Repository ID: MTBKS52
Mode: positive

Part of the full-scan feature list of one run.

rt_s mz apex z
919 586.518 4.1e1 -
919 628.561 2.8e1 -
919 670.601 2.5e1 -
919 686.645 2.4e1 -
919 485.488 1.7e1 -
920 616.576 4.4e1 -
920 480.450 3.4e1 -
920 146.978 3.3e1 -
920 114.013 3.1e1 -
920 570.598 2.7e1 -
920 659.619 2.6e1 -
920 684.626 1.9e1 -
920 440.407 1.1e1 -
920 553.530 4.4e1 -
920 624.630 4.1e1 -
920 674.647 3.9e1 -
920 422.334 2.0e1 -
921 648.636 5.4e1 -
921 630.585 4.1e1 -
921 572.508 4.0e1 -
921 115.961 3.7e1 -
921 621.612 3.3e1 -
921 635.625 2.6e1 -
921 608.605 6.5e1 -
921 568.564 5.8e1 -
921 610.613 5.2e1 -
921 494.467 4.5e1 -
921 607.585 4.1e1 -
921 593.569 4.1e1 -
921 692.693 2.8e1 -
921 698.644 2.3e1 -
921 710.658 1.7e1 -
921 147.940 1.2e1 -
922 644.597 4.0e1 1
922 125.970 1.3e1 -
922 355.264 9.2e0 -
922 636.630 6.2e1 -
922 504.441 3.0e1 -
922 661.619 2.3e1 -
923 582.588 5.2e1 -
923 662.647 4.9e1 -
923 523.495 4.3e1 -
923 575.526 3.4e1 -
923 143.068 2.8e1 -
923 640.574 2.4e1 -
923 556.452 1.9e1 -
923 494.800 1.7e1 -
923 493.459 1.0e1 -
923 559.507 1.0e1 -
923 512.511 6.0e1 -
923 650.633 5.2e1 -
923 631.571 2.9e1 -
923 724.669 1.2e1 -
924 616.566 5.0e1 -
924 559.495 2.6e1 -
924 422.352 2.1e1 -
924 490.428 2.0e1 -
924 224.985 1.1e1 -
924 526.514 6.0e1 -
924 182.961 5.8e1 -
924 551.523 4.5e1 -
924 563.523 4.4e1 -
924 586.524 3.9e1 -
924 101.007 3.5e1 -
924 147.946 1.7e1 -
924 136.018 1.3e1 -
924 472.459 1.1e1 -
925 635.616 4.3e1 -
925 142.988 4.1e1 -
925 492.448 3.7e1 -
925 688.668 2.9e1 -
925 500.504 2.7e1 -
925 726.702 1.7e1 -
925 442.436 1.6e1 -
925 469.463 1.2e1 -
925 113.513 1.1e1 -
925 664.656 4.9e1 -
925 539.531 4.6e1 -
925 593.564 4.1e1 -
925 591.563 3.7e1 -
925 692.679 3.0e1 -
925 547.479 2.7e1 -
925 681.672 1.8e1 -
926 496.477 6.0e1 -
926 537.514 4.0e1 -
926 527.535 2.8e1 -
926 103.954 2.3e1 -
926 113.962 9.6e0 -
926 568.572 6.1e1 -
926 676.657 4.6e1 -
926 658.610 4.5e1 -
926 628.572 3.5e1 -
926 656.590 3.1e1 1
926 649.638 3.1e1 -
926 544.487 2.5e1 -
926 117.962 1.8e1 -
927 532.478 5.1e1 -
927 546.488 5.1e1 -
927 646.607 4.9e1 -
927 383.273 4.9e1 -
927 651.658 2.8e1 -
927 393.298 1.4e1 -
928 577.545 4.1e1 -
928 631.584 2.6e1 -
928 679.685 1.8e1 -
928 454.440 1.8e1 -
928 101.960 1.6e1 -
928 110.017 1.3e1 -
928 183.959 1.1e1 -
928 462.416 1.0e1 -
928 927.233 1.0e1 -
928 526.520 6.2e1 -
928 644.593 4.5e1 -
928 567.564 4.5e1 -
928 505.450 1.8e1 -
928 464.398 1.2e1 -
928 301.140 8.1e0 -
929 650.644 6.1e1 -
929 506.460 5.2e1 -
929 549.513 4.5e1 -
929 621.596 4.3e1 -
929 223.985 3.9e1 -
929 617.573 3.5e1 -
929 470.458 3.1e1 -
929 138.974 2.8e1 -
929 114.014 1.8e1 -
929 705.682 1.6e1 -
929 167.985 1.4e1 -
929 430.903 1.2e1 -
929 736.737 1.2e1 -
929 551.529 4.8e1 -
929 614.564 4.3e1 -
929 623.611 4.1e1 -
929 684.623 2.8e1 1
929 587.520 2.4e1 -
929 245.882 1.9e1 -
929 156.983 1.3e1 -
929 186.152 9.1e0 -
930 582.578 6.4e1 -
930 690.684 4.2e1 -
930 146.979 3.3e1 -
930 677.666 3.0e1 -
930 471.323 2.0e1 -
930 572.508 3.7e1 -
930 597.609 3.1e1 -
930 642.598 3.0e1 -
930 718.714 2.8e1 -
930 715.663 1.3e1 -
931 658.617 4.2e1 -
931 637.637 3.6e1 -
931 544.477 3.1e1 -
931 143.067 2.8e1 -
931 497.483 2.8e1 -
931 113.516 1.4e1 -
931 697.623 9.1e0 -
931 702.679 2.2e1 -
932 660.621 5.2e1 -
932 614.550 4.4e1 -
932 678.665 3.7e1 -
932 511.501 3.3e1 -
932 504.442 3.1e1 -
932 100.957 2.3e1 -
932 728.697 2.3e1 -
932 452.405 1.5e1 -
932 713.622 1.2e1 -
932 399.315 1.0e1 -
932 537.503 4.6e1 -
932 584.585 3.7e1 -
932 656.599 3.5e1 -
932 466.430 2.8e1 -
932 693.700 2.2e1 -
932 456.435 1.9e1 -
933 565.545 5.5e1 -
933 591.548 4.9e1 -
933 572.519 4.5e1 -
933 570.473 2.6e1 -
933 486.494 1.8e1 -
933 557.461 1.6e1 -
933 484.481 4.1e1 -
933 569.569 3.1e1 -
933 143.063 2.9e1 -
933 101.505 2.6e1 -
933 490.434 1.8e1 -
933 687.658 1.6e1 -
933 167.982 9.5e0 -
934 664.654 5.0e1 -
934 535.491 4.6e1 -
934 596.592 6.6e1 -
934 581.575 4.2e1 -
934 609.588 4.1e1 -
934 570.590 2.4e1 -
934 103.952 1.8e1 -
934 733.749 1.1e1 -
935 624.629 6.2e1 -
935 674.643 5.2e1 1
935 539.517 4.2e1 -
935 142.991 3.1e1 -
935 706.705 2.9e1 -
935 716.682 2.8e1 -
935 667.686 2.1e1 -
935 449.374 1.3e1 -
935 301.132 1.1e1 -
935 646.618 5.4e1 -
935 553.537 4.6e1 -
935 555.557 4.1e1 -
935 692.679 3.7e1 -
935 547.498 3.4e1 -
935 527.516 3.1e1 -
935 504.453 2.3e1 -
935 383.273 2.2e1 -
935 129.992 9.1e0 -
936 563.526 4.7e1 -
936 542.541 3.8e1 -
936 528.530 3.4e1 -
936 603.557 3.4e1 -
936 625.620 2.8e1 -
936 146.980 2.8e1 -
936 453.780 1.7e1 -
936 704.679 4.4e1 -
936 615.567 2.7e1 -
936 547.475 2.3e1 -
936 114.013 2.0e1 -
936 117.958 1.4e1 -
937 658.627 4.6e1 -
937 652.668 4.5e1 -
937 525.512 4.5e1 -
937 664.665 4.4e1 -
937 145.956 4.2e1 -
937 530.457 2.3e1 -
937 687.650 2.1e1 -
937 546.495 6.0e1 -
937 676.655 5.4e1 -
937 609.601 4.4e1 -
937 607.591 4.3e1 -
937 647.604 3.5e1 -
937 679.658 2.9e1 -
937 714.666 2.7e1 -
937 521.481 2.2e1 -
937 519.454 1.7e1 -
937 734.737 1.4e1 -
938 508.471 6.0e1 -
938 223.986 3.9e1 -
938 688.662 3.8e1 -
938 715.650 1.6e1 -
938 703.696 1.5e1 -
938 265.965 1.2e1 -
938 284.905 1.1e1 -
938 596.602 6.4e1 -
938 678.668 4.8e1 -
938 555.553 3.7e1 -
938 671.604 2.8e1 -
939 579.560 5.4e1 -
939 498.499 5.1e1 -
939 621.598 4.2e1 -
939 556.553 3.1e1 -
939 726.671 1.8e1 -
939 502.445 1.2e1 -
939 498.493 5.7e1 -
939 551.523 5.6e1 -
940 167.983 8.1e0 -
940 646.619 6.2e1 -
940 617.563 4.1e1 -
940 659.625 3.2e1 -
940 497.488 2.1e1 -
940 653.666 2.1e1 -
940 721.724 1.8e1 -
941 560.505 6.7e1 -
941 522.499 6.7e1 -
941 630.588 6.4e1 -
941 558.497 4.3e1 -
941 651.643 3.9e1 -
941 511.492 3.4e1 -
941 544.480 3.3e1 -
941 661.644 2.8e1 -
941 521.484 2.8e1 -
941 499.493 2.2e1 -
941 483.458 2.0e1 -
941 719.718 2.0e1 -
941 472.472 1.6e1 -
941 101.964 8.1e0 -
941 158.965 2.6e1 -
941 767.709 1.2e1 -
942 678.676 5.3e1 -
942 593.565 5.1e1 -
942 635.607 4.2e1 -
942 661.623 3.8e1 -
942 145.952 3.1e1 -
942 413.255 2.6e1 -
942 313.228 1.8e1 -
942 612.600 4.7e1 -
942 673.626 3.3e1 -
942 453.770 1.8e1 -
942 464.411 1.4e1 -
943 621.607 5.5e1 -
943 664.662 5.4e1 -
943 532.477 4.6e1 -
943 628.571 4.2e1 -
943 537.502 4.1e1 -
943 182.958 3.8e1 -
943 521.474 2.2e1 -
943 500.500 2.6e1 -
943 103.954 2.2e1 -
943 715.667 2.0e1 -
943 100.959 1.5e1 -
943 736.753 1.0e1 -
943 283.230 9.1e0 -
944 553.540 6.6e1 -
944 569.563 4.1e1 -
944 663.642 3.7e1 -
944 527.524 3.3e1 -
944 705.680 2.8e1 -
944 530.458 2.7e1 -
944 717.691 2.0e1 -
944 519.460 1.8e1 -
944 129.983 1.4e1 -
944 555.560 4.5e1 -
944 525.503 4.2e1 -
944 541.552 3.7e1 -
944 511.502 3.4e1 -
944 722.719 2.1e1 -
944 524.376 8.4e0 -
945 662.646 6.6e1 -
945 539.525 5.6e1 -
945 633.600 4.8e1 -
945 670.603 4.5e1 -
945 514.511 3.1e1 -
945 513.513 2.7e1 -
945 697.627 1.0e1 -
945 508.480 6.3e1 -
945 609.603 4.7e1 -
945 615.555 2.7e1 -
945 362.920 1.5e1 -
946 646.608 6.1e1 -
946 512.504 5.8e1 -
946 595.580 5.6e1 -
946 674.645 5.3e1 -
946 680.691 4.9e1 -
946 619.582 4.7e1 -
946 186.978 4.0e1 -
946 482.459 4.0e1 -
946 484.477 3.9e1 -
946 573.506 3.7e1 -
946 629.573 2.8e1 -
946 158.960 2.8e1 -
946 699.619 2.2e1 -
946 708.711 2.2e1 -
946 763.445 2.0e1 -
946 500.512 1.9e1 -
946 101.503 1.6e1 -
946 505.444 1.3e1 -
946 581.566 6.2e1 -
946 660.629 6.2e1 -
946 593.578 5.5e1 -
946 470.455 2.5e1 -
946 740.696 1.2e1 -
947 603.544 4.7e1 -
947 114.015 1.5e1 -
947 729.688 1.1e1 -
947 515.523 1.0e1 -
947 496.472 5.9e1 -
947 563.522 5.0e1 -
947 468.443 3.0e1 -
947 449.368 1.2e1 -
948 567.557 6.5e1 -
948 591.550 5.7e1 -
948 184.980 5.4e1 -
948 494.465 4.3e1 -
948 659.594 4.2e1 -
948 702.685 3.8e1 -
948 544.472 3.3e1 -
948 369.294 1.2e1 -
948 529.530 1.2e1 -
948 642.577 5.3e1 -
948 140.993 4.9e1 -
948 656.602 4.3e1 -
948 561.506 4.0e1 -
948 649.620 3.9e1 -
948 643.570 2.8e1 -
948 744.719 2.4e1 -
948 695.721 1.1e1 -
949 482.465 4.0e1 -
949 668.615 3.9e1 -
949 677.667 3.9e1 -
949 575.526 3.8e1 -
949 746.731 1.6e1 -
949 440.417 9.7e0 -
949 662.653 6.3e1 -
949 583.583 3.3e1 -
949 513.506 3.0e1 -
949 756.724 1.5e1 -
949 751.513 1.0e1 -
950 664.656 6.5e1 1
950 672.631 5.9e1 -
950 642.585 5.4e1 -
950 518.458 3.6e1 -
950 712.662 2.9e1 -
950 685.618 2.7e1 -
950 100.957 1.1e1 -
950 628.564 5.0e1 -
950 111.517 4.9e1 -
